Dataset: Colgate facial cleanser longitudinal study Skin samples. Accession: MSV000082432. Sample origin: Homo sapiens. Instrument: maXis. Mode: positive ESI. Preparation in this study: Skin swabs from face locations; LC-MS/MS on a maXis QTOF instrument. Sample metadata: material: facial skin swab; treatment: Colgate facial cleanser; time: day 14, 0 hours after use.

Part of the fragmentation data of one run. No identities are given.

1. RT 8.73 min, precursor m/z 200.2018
(200.2007,100);(156.9826,29)

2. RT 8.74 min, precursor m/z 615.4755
(615.4783,100);(613.4634,13);(613.3779,7);(409.3339,8);(333.1637,10);(325.1954,7)
(320.2300,7);(317.1680,9);(293.1793,7);(235.0948,8);(233.1738,16);(227.2433,8)
(207.2094,10);(203.1243,10);(195.0713,12);(175.1308,9);(170.1206,15);(162.1374,8)
(117.0893,12);(109.0656,9);(101.0824,9);(99.0785,8)

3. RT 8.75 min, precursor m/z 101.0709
(101.0716,100);(82.9355,10)

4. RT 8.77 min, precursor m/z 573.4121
(573.4080,72);(571.4588,32);(570.4847,5);(570.4415,6);(518.4447,5);(485.3088,5)
(459.2765,6);(399.3192,7);(335.1823,11);(319.2707,6);(318.1773,23);(317.1736,100)
(283.1127,7);(265.1771,7);(254.2467,5);(214.1620,9);(199.1528,5);(189.1616,5)
(185.1242,7);(175.1409,6);(141.0911,5);(99.0839,5)

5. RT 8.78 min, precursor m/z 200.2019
(200.1991,100);(144.1308,19)

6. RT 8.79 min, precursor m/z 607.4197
(607.4160,100);(605.5031,9);(605.4457,5);(605.3859,6);(605.1315,2);(604.3974,7)
(563.4893,3);(525.9866,3);(495.3022,2);(466.3620,2);(439.1950,3);(423.3627,2)
(337.1071,2);(320.2251,2);(318.1820,3);(281.2101,3);(243.1353,3);(239.1470,3)
(231.1960,2);(159.1146,2);(117.0952,3);(109.1078,3)

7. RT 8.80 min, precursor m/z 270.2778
(270.2799,100);(181.1569,11)

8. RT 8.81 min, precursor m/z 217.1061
(217.1047,100);(199.1852,17);(174.0919,4);(162.0997,14)

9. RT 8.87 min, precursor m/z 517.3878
(517.3819,100);(515.3602,39);(514.4532,8);(514.3551,9);(439.3780,7);(413.2845,8)
(358.2883,7);(346.1955,7);(283.2066,8);(283.0253,8);(262.2529,7);(261.1403,7)
(254.2254,12);(236.1286,9);(235.1322,38);(234.1303,11);(234.1119,9);(233.1137,62)
(193.1242,9);(175.1348,11);(163.1103,7);(160.0835,9)

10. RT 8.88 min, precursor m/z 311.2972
(311.2966,100);(295.3151,21);(292.2037,18);(292.0582,22);(289.9058,21);(270.2731,21)
(266.2521,15);(265.2504,56);(248.2520,16);(247.2418,72);(227.2083,39);(223.2039,27)
(199.0251,37);(177.1654,47);(169.0796,15);(135.0482,25);(117.0913,26);(98.1052,19)
(97.1038,51);(96.0876,32);(95.0834,56);(93.0697,25)

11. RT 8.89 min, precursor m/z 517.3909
(515.7125,13);(515.4496,25);(515.3526,100);(515.2536,22);(501.4250,44);(498.4148,22)
(487.3365,14);(427.2702,16);(413.2296,25);(403.1952,23);(281.2422,25);(262.1999,71)
(261.1773,22);(253.0466,32);(242.1891,43);(235.1339,50);(234.1151,23);(233.1157,87)
(225.1861,22);(159.1121,30);(157.0808,29);(144.0761,43)

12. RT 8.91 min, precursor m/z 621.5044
(621.5057,100);(619.4678,16);(619.4321,11);(618.4546,7);(540.0158,16);(413.9715,7)
(352.2902,6);(349.9638,6);(334.1769,8);(309.2784,9);(308.1817,8);(295.2036,8)
(291.2196,6);(260.1710,6);(234.1466,7);(233.1757,6);(233.1408,6);(221.0441,6)
(183.0983,6);(175.1332,15);(173.1549,7);(117.0922,13)

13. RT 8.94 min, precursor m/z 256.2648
(256.2617,100);(239.2291,15);(230.2205,25);(178.1114,7);(177.1458,25);(160.1266,31)
(93.0683,38);(86.1066,34)

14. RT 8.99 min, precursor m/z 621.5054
(621.5048,100);(619.4431,7);(619.4053,6);(619.3485,5);(605.5131,5);(479.0016,7)
(473.7742,6);(455.9820,10);(395.3681,6);(349.2593,11);(313.2838,6);(291.2134,9)
(277.1387,8);(251.1822,8);(233.1685,9);(175.1352,14);(173.1524,23);(159.1422,6)
(157.1212,7);(147.1176,7);(117.0901,13);(115.1121,16)

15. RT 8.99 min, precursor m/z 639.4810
(639.4794,100);(637.5359,36);(601.5358,9);(579.3271,7);(435.3554,9);(411.3596,12)
(391.2023,12);(345.2188,8);(343.1740,7);(333.2370,8);(311.2560,7);(291.2195,9)
(267.2304,7);(217.1602,7);(203.1312,8);(175.1376,10);(173.1579,7);(165.1252,7)
(165.0921,10);(133.0921,11);(125.0629,10);(117.0795,11)

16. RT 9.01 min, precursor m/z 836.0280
(836.0324,100);(807.9929,72);(777.7238,17);(675.9920,26);(503.3973,18);(272.7038,21)
(269.2504,33);(247.9376,21);(245.9439,18);(241.2266,19);(236.9597,25);(233.1762,43)
(231.1854,22);(227.2024,35);(217.1568,20);(188.0882,20);(173.1499,28);(153.0964,18)
(148.1130,22);(117.0919,48);(115.1113,29);(87.0473,20)

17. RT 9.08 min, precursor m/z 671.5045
(671.5063,100);(669.4854,12);(629.4874,7);(387.3089,7);(372.2126,6);(367.2785,6)
(291.2152,10);(281.2459,9);(263.2027,7);(263.1870,7);(256.2319,7);(249.1617,8)
(237.1340,10);(181.1576,8);(175.1387,8);(173.1198,8);(164.1473,8);(129.0489,8)
(117.0910,23);(115.0738,10);(95.0513,9);(87.0406,8)

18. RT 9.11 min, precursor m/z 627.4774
(627.4798,100);(624.4969,5);(545.3528,6);(503.3520,3);(422.3642,4);(393.2115,4)
(388.2758,4);(313.2707,3);(291.2138,7);(233.1771,6);(232.1920,3);(231.1934,17)
(221.1346,4);(191.1861,8);(175.1318,11);(173.1525,23);(157.1193,6);(117.0903,8)
(116.1152,3);(115.1129,11);(115.0757,4);(85.0991,4)

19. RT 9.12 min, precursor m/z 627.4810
(627.4795,100);(545.3895,4);(503.3867,3);(439.4074,4);(411.3762,4);(351.2511,3)
(329.2253,3);(328.2859,4);(279.2322,3);(257.1856,3);(249.1886,4);(241.2535,4)
(233.1715,7);(231.1960,4);(199.1782,3);(189.1652,3);(183.1085,3);(174.1513,4)
(173.1558,9);(171.1282,5);(170.1170,4);(115.1110,5)

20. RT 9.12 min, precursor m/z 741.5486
(741.5453,100);(739.6001,7);(504.0990,10);(503.1071,17);(488.3124,3);(430.0873,8)
(429.0944,11);(415.0323,5);(359.0290,11);(355.0610,6);(344.9741,5);(341.0268,3)
(301.0604,6);(300.0562,10);(299.0588,26);(282.2443,3);(281.0494,8);(239.0944,4)
(225.0393,4);(175.1334,7);(117.0898,7);(99.0816,3)

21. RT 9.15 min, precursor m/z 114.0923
(114.0918,100)

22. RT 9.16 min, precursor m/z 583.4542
(583.4542,100);(581.5352,4);(581.2592,6);(566.5154,5);(562.5118,7);(544.3622,4)
(535.5355,4);(521.2910,5);(381.1554,5);(342.3016,6);(325.2899,4);(297.2663,4)
(281.2524,11);(280.2750,5);(269.2457,5);(267.2271,5);(266.2117,4);(262.2540,5)
(198.1155,4);(153.1247,6);(121.0993,4);(103.0764,4)

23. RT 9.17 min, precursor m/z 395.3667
(395.3619,100);(339.1336,12);(261.1665,7);(251.0858,8);(242.2042,13);(231.2172,9)
(199.1459,10);(189.1640,13);(173.1316,33);(171.1229,22);(161.1382,14);(133.1010,20)
(123.1140,13);(109.0953,16);(97.1019,17)

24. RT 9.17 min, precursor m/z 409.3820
(407.3294,71);(327.3034,72);(285.2581,64);(271.2374,95);(245.2078,67);(239.1488,72)
(233.2266,95);(231.2184,80);(229.2132,59);(215.1906,67);(211.1348,64);(201.1624,75)
(187.1538,83);(178.1562,100);(161.1289,51);(137.1306,84);(129.0941,86);(124.0850,84)
(111.1180,70);(109.0985,63);(107.0876,88);(83.0821,95)

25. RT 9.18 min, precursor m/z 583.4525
(583.4553,100);(581.5402,10);(581.4782,5);(563.4539,6);(562.5272,9);(546.5157,5)
(501.9013,6);(355.2388,5);(343.3016,5);(343.2539,4);(341.3098,5);(299.2935,6)
(281.2393,12);(269.2403,7);(263.1549,5);(262.2688,4);(255.2332,5);(221.1842,4)
(164.9182,4);(145.0923,4);(124.0855,5);(115.0734,10)

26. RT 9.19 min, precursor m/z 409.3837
(409.3799,100);(354.3195,8);(339.3131,10);(328.3076,8);(311.2664,10);(299.2653,9)
(285.2673,11);(273.2530,8);(259.2383,7);(255.2107,10);(233.2245,9);(227.1852,16)
(219.2123,8);(191.1805,15);(189.1684,12);(185.1416,9);(175.1495,12);(133.1033,13)
(123.0821,8);(121.1006,9);(109.1006,8);(95.0896,14)

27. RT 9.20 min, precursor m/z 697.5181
(697.5170,100);(677.5401,14);(461.9820,12);(459.2652,11);(407.3011,11);(395.2504,14)
(379.2516,12);(330.2057,11);(301.1638,14);(267.2244,17);(233.1765,12);(231.1980,16)
(224.1397,11);(209.1466,13);(177.1144,13);(169.1959,13);(159.1412,14);(133.0857,15)
(127.1459,10);(118.0826,13);(117.0904,23);(115.0772,25)

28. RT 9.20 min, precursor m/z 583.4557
(583.4501,100);(487.3755,11);(451.3687,8);(405.3197,9);(339.2973,10);(281.2555,17)
(255.2233,9);(252.2596,13);(247.1922,8);(241.1563,12);(223.1561,21);(219.1819,10)
(215.1731,12);(211.1301,20);(204.1205,14);(195.0990,15);(183.2149,13);(177.1072,8)
(170.0889,10);(124.0909,11);(111.0799,10);(97.0690,17)

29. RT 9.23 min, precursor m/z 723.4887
(721.5724,8);(665.4636,7);(664.4606,48);(663.4570,100);(608.3933,20);(607.3911,59)
(552.3349,14);(551.3217,36);(497.2693,7);(496.2770,14);(495.2653,81);(440.2068,11)
(439.2041,34);(384.1369,7);(383.1351,34);(328.0815,8);(327.0783,20);(305.2564,7)
(270.2561,7);(269.2498,39);(233.1739,9);(175.1300,15)

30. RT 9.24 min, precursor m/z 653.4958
(653.4961,100);(651.6178,5);(651.4747,5);(529.3822,5);(465.3363,4);(307.2673,7)
(291.2186,5);(289.2414,4);(248.2325,4);(233.1748,5);(195.1347,4);(173.1553,18)
(169.0921,7);(163.0918,4);(159.1315,7);(157.1197,6);(117.0932,4);(115.0729,5)
(111.0829,8);(99.0830,5);(94.0727,6);(87.0403,6)
